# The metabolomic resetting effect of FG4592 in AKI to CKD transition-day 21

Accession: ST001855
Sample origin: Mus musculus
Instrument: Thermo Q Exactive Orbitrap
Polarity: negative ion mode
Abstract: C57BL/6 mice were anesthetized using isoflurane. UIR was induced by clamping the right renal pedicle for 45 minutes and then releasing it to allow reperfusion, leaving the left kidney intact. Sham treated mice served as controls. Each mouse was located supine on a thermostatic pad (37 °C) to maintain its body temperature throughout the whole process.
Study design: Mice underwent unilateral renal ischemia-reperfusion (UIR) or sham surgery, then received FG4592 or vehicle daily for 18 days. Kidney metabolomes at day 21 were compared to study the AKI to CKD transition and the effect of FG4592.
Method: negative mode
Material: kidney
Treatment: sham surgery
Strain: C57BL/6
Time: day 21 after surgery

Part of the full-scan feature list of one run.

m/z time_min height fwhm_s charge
758.536 13.93 1.3e5 40 1
706.396 13.93 1.3e5 12 -
327.234 13.93 1.1e5 17 -
180.066 13.93 1.0e5 31 -
450.316 13.93 9.6e4 20 -
437.268 13.93 8.7e4 6 -
760.515 13.93 8.6e4 33 -
769.551 13.93 8.1e4 20 -
748.571 13.93 7.6e4 31 -
94.979 13.93 7.2e4 8 -
157.900 13.93 7.1e4 9 -
121.998 13.96 7.9e5 54 -
323.223 13.96 6.8e5 6 -
125.928 13.96 5.2e5 96 -
142.050 13.96 4.6e5 126 -
161.010 13.96 4.0e5 76 -
327.113 13.96 3.9e5 34 1
391.253 13.96 3.2e5 36 1
666.365 13.96 3.0e5 11 1
165.934 13.96 2.9e5 31 -
118.003 13.96 2.7e5 53 -
151.014 13.96 2.4e5 14 -
157.918 13.96 2.4e5 22 -
844.572 13.96 2.3e5 51 1
102.055 13.96 2.1e5 49 -
93.008 13.96 2.0e5 67 -
339.233 13.96 1.4e5 43 -
580.237 13.96 1.4e5 8 -
95.024 13.96 1.3e5 30 -
216.853 13.96 1.3e5 26 -
700.502 13.96 1.2e5 26 -
291.197 13.96 1.0e5 8 -
612.353 13.96 1.0e5 17 -
409.246 13.96 9.9e4 9 -
515.125 13.96 9.3e4 25 -
794.537 13.96 8.9e4 40 -
377.249 13.96 8.0e4 28 -
91.842 13.96 7.6e4 14 -
154.050 13.96 6.4e4 9 -
569.338 13.98 4.7e5 31 -
106.003 13.98 3.2e5 65 -
140.985 13.98 2.5e5 90 -
303.234 13.98 2.5e5 8 -
402.269 13.98 2.5e5 6 -
443.248 13.98 1.8e5 8 -
283.229 13.98 1.7e5 9 -
868.573 13.98 1.2e5 34 -
561.224 13.98 1.2e5 30 -
745.553 13.98 1.1e5 33 -
510.335 13.98 1.1e5 8 -
586.328 13.98 9.9e4 11 -
211.061 13.98 9.0e4 31 -
695.467 13.98 8.1e4 30 -
91.177 13.98 6.0e4 19 -
149.023 13.98 5.8e4 14 -
